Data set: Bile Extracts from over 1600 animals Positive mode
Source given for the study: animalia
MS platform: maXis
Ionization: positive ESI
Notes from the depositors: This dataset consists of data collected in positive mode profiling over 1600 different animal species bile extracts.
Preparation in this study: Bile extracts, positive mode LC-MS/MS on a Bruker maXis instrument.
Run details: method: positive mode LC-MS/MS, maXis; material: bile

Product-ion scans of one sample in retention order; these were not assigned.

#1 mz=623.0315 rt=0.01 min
mzs = { 287.947, 289.944, 290.928, 291.939, 331.955, 333.951, 351.960, 353.954, 373.964, 393.972, 395.964, 413.975, 415.974, 455.988, 457.983, 475.995, 477.990, 478.985, 540.006, 541.011, 558.016, 559.019, 623.031 };
intensities = { 47, 74, 52, 41, 124, 47, 75, 56, 48, 234, 45, 157, 130, 173, 67, 221, 395, 49, 1000, 107, 326, 46, 911 };

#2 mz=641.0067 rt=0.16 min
mzs = { 543.044, 582.004, 602.025, 603.019 };
intensities = { 147, 223, 1000, 334 };

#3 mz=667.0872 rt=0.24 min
mzs = { 106.953, 122.926, 158.963, 174.941, 185.961, 190.908, 201.939, 226.950, 242.923, 258.897, 260.030, 274.868, 280.091, 305.963, 321.933, 540.013, 621.904, 622.027, 623.028 };
intensities = { 52, 119, 142, 77, 111, 44, 47, 281, 313, 244, 117, 48, 97, 62, 68, 95, 103, 1000, 132 };

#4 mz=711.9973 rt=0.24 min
mzs = { 122.928, 134.020, 149.992, 158.959, 169.987, 174.938, 185.957, 190.916, 201.928, 221.015, 226.950, 232.897, 234.895, 236.988, 237.976, 242.924, 258.899, 275.992, 280.090, 285.973, 296.064, 305.889, 305.958, 321.935, 332.957, 349.006, 362.919, 373.942 };
intensities = { 133, 96, 118, 128, 440, 133, 438, 93, 133, 151, 500, 234, 215, 171, 346, 646, 156, 96, 747, 103, 294, 98, 1000, 198, 96, 107, 185, 151 };

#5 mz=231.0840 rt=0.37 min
mzs = { 111.042, 114.056, 124.042, 125.062, 129.045, 138.136, 139.091, 142.032, 142.087, 142.124, 143.090, 144.062, 148.059, 154.094, 161.054, 162.052, 167.090, 172.075, 183.141, 184.110, 188.093, 191.080, 200.106, 204.013, 212.093, 215.039, 229.152, 231.082 };
intensities = { 71, 58, 53, 58, 53, 53, 79, 76, 1000, 86, 80, 106, 55, 73, 53, 63, 92, 86, 78, 52, 58, 73, 179, 64, 64, 76, 463, 76 };

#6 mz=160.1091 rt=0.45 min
mzs = { 101.062, 102.063, 102.092, 111.058, 160.106 };
intensities = { 1000, 138, 52, 60, 103 };

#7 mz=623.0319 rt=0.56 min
mzs = { 125.994, 287.946, 289.943, 329.961, 331.956, 333.950, 351.957, 373.965, 393.969, 413.975, 415.975, 455.985, 457.983, 475.992, 477.989, 478.986, 540.005, 541.008, 558.018, 623.029 };
intensities = { 47, 44, 76, 46, 112, 48, 78, 42, 225, 136, 126, 202, 68, 213, 349, 60, 1000, 115, 332, 839 };

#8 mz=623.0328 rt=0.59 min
mzs = { 269.942, 287.948, 289.944, 291.939, 329.957, 331.954, 349.961, 351.959, 353.955, 373.964, 393.970, 411.983, 413.976, 415.971, 416.957, 455.986, 457.982, 475.991, 477.991, 478.984, 540.007, 541.010, 558.017, 559.023, 623.032 };
intensities = { 52, 49, 64, 45, 47, 122, 42, 87, 45, 45, 207, 45, 132, 124, 42, 208, 55, 224, 412, 54, 1000, 125, 318, 43, 999 };

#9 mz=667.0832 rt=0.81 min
mzs = { 214.007, 298.156, 327.072, 396.922, 415.023, 432.201, 477.961, 477.997, 540.006, 621.912, 622.034, 623.038, 665.317 };
intensities = { 48, 58, 85, 48, 56, 55, 50, 112, 74, 75, 1000, 166, 48 };

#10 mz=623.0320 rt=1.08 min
mzs = { 125.992, 287.949, 289.944, 290.926, 291.939, 331.955, 351.958, 353.958, 373.965, 393.971, 395.965, 413.976, 415.971, 455.985, 457.983, 475.993, 477.990, 478.986, 540.007, 541.009, 558.015, 623.032 };
intensities = { 41, 52, 83, 43, 45, 132, 87, 59, 46, 254, 43, 136, 158, 215, 66, 227, 402, 54, 1000, 125, 329, 907 };

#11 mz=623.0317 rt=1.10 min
mzs = { 245.935, 269.935, 287.948, 289.945, 290.928, 291.939, 329.957, 331.951, 333.949, 351.961, 353.954, 373.966, 393.969, 395.968, 413.976, 415.972, 416.960, 455.986, 457.980, 475.994, 477.989, 478.985, 540.006, 541.008, 558.017, 623.031 };
intensities = { 43, 45, 52, 86, 45, 43, 45, 109, 42, 105, 59, 53, 227, 47, 150, 163, 47, 208, 63, 250, 376, 41, 1000, 102, 336, 907 };

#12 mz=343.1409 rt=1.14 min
mzs = { 116.073, 127.091, 134.057, 136.017, 137.091, 152.061, 153.072, 154.071, 165.163, 166.093, 177.015, 188.980, 205.010, 228.091, 233.034, 239.035, 240.948, 251.043, 261.179, 285.300, 290.924, 327.077, 328.078, 331.957 };
intensities = { 45, 57, 50, 46, 56, 102, 125, 54, 46, 70, 59, 63, 47, 76, 329, 63, 56, 209, 47, 47, 44, 1000, 154, 46 };

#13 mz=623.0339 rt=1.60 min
mzs = { 125.991, 269.938, 287.946, 289.943, 290.926, 311.948, 329.961, 331.953, 333.949, 351.961, 353.955, 373.963, 393.970, 395.969, 413.976, 415.971, 455.986, 457.985, 475.993, 477.990, 478.986, 540.005, 541.009, 558.016, 623.032 };
intensities = { 46, 40, 54, 78, 45, 41, 57, 120, 47, 94, 50, 45, 250, 45, 166, 161, 220, 80, 232, 420, 43, 1000, 116, 365, 927 };

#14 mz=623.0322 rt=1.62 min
mzs = { 269.937, 287.946, 289.942, 290.927, 291.938, 331.954, 333.949, 351.959, 353.957, 373.960, 393.971, 395.970, 413.977, 415.974, 455.987, 457.982, 475.993, 477.988, 478.983, 540.005, 541.010, 558.016, 623.031 };
intensities = { 40, 46, 75, 49, 45, 118, 45, 89, 63, 52, 230, 43, 154, 143, 199, 80, 245, 409, 63, 1000, 128, 327, 907 };

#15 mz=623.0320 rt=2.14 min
mzs = { 125.991, 289.943, 291.942, 311.943, 329.957, 331.952, 333.947, 351.957, 352.948, 353.954, 373.965, 393.972, 395.964, 413.974, 415.972, 455.986, 457.982, 475.994, 477.991, 478.986, 540.006, 541.008, 558.018, 623.032 };
intensities = { 42, 64, 43, 47, 51, 136, 43, 86, 41, 58, 49, 216, 42, 129, 168, 216, 68, 249, 420, 44, 1000, 104, 333, 876 };

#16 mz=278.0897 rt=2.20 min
mzs = { 103.054, 108.051, 113.064, 123.083, 149.022, 169.085, 170.068, 170.094, 173.076, 177.094, 191.089, 192.088, 193.093, 195.077, 196.112, 197.112, 207.086, 210.001, 218.108, 219.067, 233.127, 234.137, 258.150, 260.067 };
intensities = { 213, 259, 216, 207, 1000, 880, 244, 207, 210, 210, 389, 420, 219, 238, 268, 250, 275, 225, 429, 207, 688, 321, 216, 219 };

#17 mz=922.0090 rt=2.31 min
mzs = { 252.098, 257.104, 275.080, 298.164, 299.108, 301.088, 301.136, 367.031, 375.052, 420.121, 532.053, 622.045, 789.968, 922.014 };
intensities = { 55, 57, 55, 55, 64, 64, 56, 56, 59, 64, 55, 93, 100, 1000 };

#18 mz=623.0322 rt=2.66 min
mzs = { 125.995, 287.949, 289.943, 290.930, 329.961, 331.954, 351.959, 353.955, 373.963, 391.977, 393.970, 395.965, 413.977, 415.972, 455.989, 457.984, 475.993, 477.989, 478.991, 540.006, 541.011, 558.016, 559.020, 623.031 };
intensities = { 48, 45, 71, 54, 43, 119, 100, 52, 55, 48, 216, 54, 156, 131, 171, 52, 219, 399, 54, 995, 151, 334, 44, 1000 };

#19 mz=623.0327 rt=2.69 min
mzs = { 269.931, 287.948, 289.946, 290.927, 331.953, 333.949, 351.959, 352.944, 353.955, 393.970, 413.975, 415.974, 416.965, 455.987, 457.983, 475.993, 477.990, 478.986, 540.006, 541.007, 558.018, 559.018, 623.031 };
intensities = { 47, 44, 57, 40, 132, 39, 95, 45, 55, 266, 178, 165, 53, 220, 62, 249, 386, 47, 980, 113, 351, 49, 1000 };

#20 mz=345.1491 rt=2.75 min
mzs = { 105.040, 130.055, 136.071, 141.106, 147.085, 153.068, 155.089, 160.092, 161.091, 178.116, 184.075, 184.115, 192.140, 210.095, 211.110, 218.079, 220.095, 220.132, 221.135, 229.093, 233.041, 251.048, 254.090, 274.102, 327.071, 328.058, 328.084, 343.173 };
intensities = { 68, 59, 69, 76, 61, 136, 61, 67, 94, 59, 69, 70, 141, 84, 59, 73, 107, 1000, 58, 79, 196, 127, 58, 63, 510, 123, 141, 64 };

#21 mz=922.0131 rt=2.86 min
mzs = { 187.107, 244.139, 315.171, 366.139, 419.124, 564.865, 660.276, 788.303, 922.004 };
intensities = { 52, 66, 50, 51, 57, 52, 57, 57, 1000 };

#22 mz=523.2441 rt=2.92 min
mzs = { 102.045, 104.113, 158.122, 170.089, 184.079, 196.070, 197.101, 203.097, 275.100, 283.115, 284.102, 300.131, 305.145, 316.175, 336.226, 340.109, 352.223, 354.136, 354.239, 355.244, 380.220, 395.125, 398.234, 399.260, 410.121, 505.239, 507.250, 523.252 };
intensities = { 49, 51, 56, 47, 107, 54, 46, 70, 47, 47, 64, 86, 56, 45, 44, 59, 178, 75, 1000, 279, 47, 45, 119, 46, 47, 47, 52, 161 };

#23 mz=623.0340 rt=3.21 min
mzs = { 125.992, 269.940, 287.945, 289.946, 291.940, 309.952, 329.959, 331.952, 333.956, 351.957, 352.943, 353.956, 373.967, 393.970, 395.966, 413.974, 415.969, 455.988, 457.982, 475.994, 477.989, 478.991, 540.007, 541.007, 558.018, 559.025, 623.031 };
intensities = { 57, 59, 57, 99, 49, 46, 42, 117, 41, 102, 41, 49, 53, 279, 46, 125, 151, 215, 69, 276, 390, 56, 1000, 113, 342, 48, 955 };

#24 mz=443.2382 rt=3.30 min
mzs = { 104.109, 115.088, 129.097, 136.080, 143.116, 158.095, 167.075, 169.096, 183.106, 184.075, 185.074, 187.118, 199.112, 200.132, 201.121, 205.098, 212.145, 214.120, 219.117, 228.141, 255.145, 256.141, 272.173, 310.130, 323.139, 426.199, 441.166, 441.201 };
intensities = { 46, 44, 46, 46, 43, 41, 41, 46, 69, 1000, 102, 50, 49, 44, 61, 41, 49, 55, 55, 52, 104, 45, 94, 59, 48, 45, 47, 56 };

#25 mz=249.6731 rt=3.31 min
mzs = { 97.073, 110.073, 116.071, 129.103, 130.105, 136.079, 140.070, 148.084, 155.120, 157.118, 158.096, 159.073, 174.099, 175.121, 176.091, 176.133, 183.140, 185.103, 189.093, 194.107, 199.183, 212.140, 213.130, 230.151 };
intensities = { 43, 46, 135, 51, 74, 43, 44, 42, 42, 70, 130, 61, 56, 1000, 61, 70, 51, 98, 44, 42, 173, 64, 71, 52 };

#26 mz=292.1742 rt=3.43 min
mzs = { 108.013, 109.109, 110.072, 113.075, 119.089, 126.023, 127.024, 129.102, 147.084, 175.121, 177.110, 178.062, 180.121, 181.110, 184.076, 192.097, 194.101, 195.103, 208.111, 211.135, 217.143, 230.106, 233.120, 234.132, 243.182, 253.129, 254.173, 262.119 };
intensities = { 54, 65, 65, 57, 65, 1000, 82, 109, 130, 57, 63, 56, 69, 59, 132, 59, 60, 64, 64, 69, 55, 55, 63, 81, 56, 64, 63, 60 };

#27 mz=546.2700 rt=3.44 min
mzs = { 120.085, 126.024, 135.081, 184.073, 189.126, 197.130, 208.064, 225.131, 251.144, 315.212, 321.221, 322.225, 333.224, 334.221, 339.227, 349.176, 349.222, 351.230, 367.225, 385.220, 446.234, 450.233, 458.227, 474.230, 492.221, 492.252, 493.246, 510.232 };
intensities = { 184, 539, 176, 371, 184, 261, 510, 269, 162, 169, 226, 178, 426, 221, 264, 192, 385, 242, 1000, 219, 184, 172, 238, 285, 465, 572, 245, 244 };

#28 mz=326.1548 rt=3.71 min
mzs = { 110.070, 120.014, 126.025, 131.094, 135.113, 138.023, 145.061, 152.064, 153.072, 181.079, 181.102, 182.088, 184.076, 201.125, 204.109, 215.028, 228.097, 229.100, 231.098, 233.037, 234.041, 235.033, 237.111, 251.048, 268.124, 271.167, 280.196, 324.169 };
intensities = { 195, 154, 609, 129, 148, 625, 127, 288, 502, 130, 134, 171, 304, 189, 172, 168, 149, 256, 137, 1000, 212, 155, 146, 731, 170, 156, 141, 232 };

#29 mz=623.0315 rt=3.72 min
mzs = { 269.939, 287.946, 289.942, 290.929, 291.941, 311.949, 329.959, 331.951, 333.951, 351.960, 353.960, 373.967, 393.969, 395.965, 413.976, 415.972, 455.986, 457.988, 475.992, 477.987, 478.986, 540.006, 541.008, 558.017, 623.032 };
intensities = { 62, 60, 69, 48, 42, 43, 41, 130, 42, 100, 63, 63, 247, 52, 152, 161, 207, 79, 206, 398, 63, 1000, 158, 349, 982 };

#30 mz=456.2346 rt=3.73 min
mzs = { 98.983, 104.110, 106.043, 120.082, 123.083, 125.004, 129.096, 141.015, 143.124, 144.107, 155.085, 159.098, 163.086, 173.131, 175.117, 182.113, 184.018, 184.074, 196.104, 199.099, 203.085, 204.084, 213.156, 230.072, 232.145, 233.099, 272.132, 273.172 };
intensities = { 79, 117, 56, 73, 75, 68, 73, 62, 96, 56, 72, 57, 61, 62, 103, 71, 63, 1000, 62, 84, 68, 60, 59, 72, 72, 62, 96, 60 };
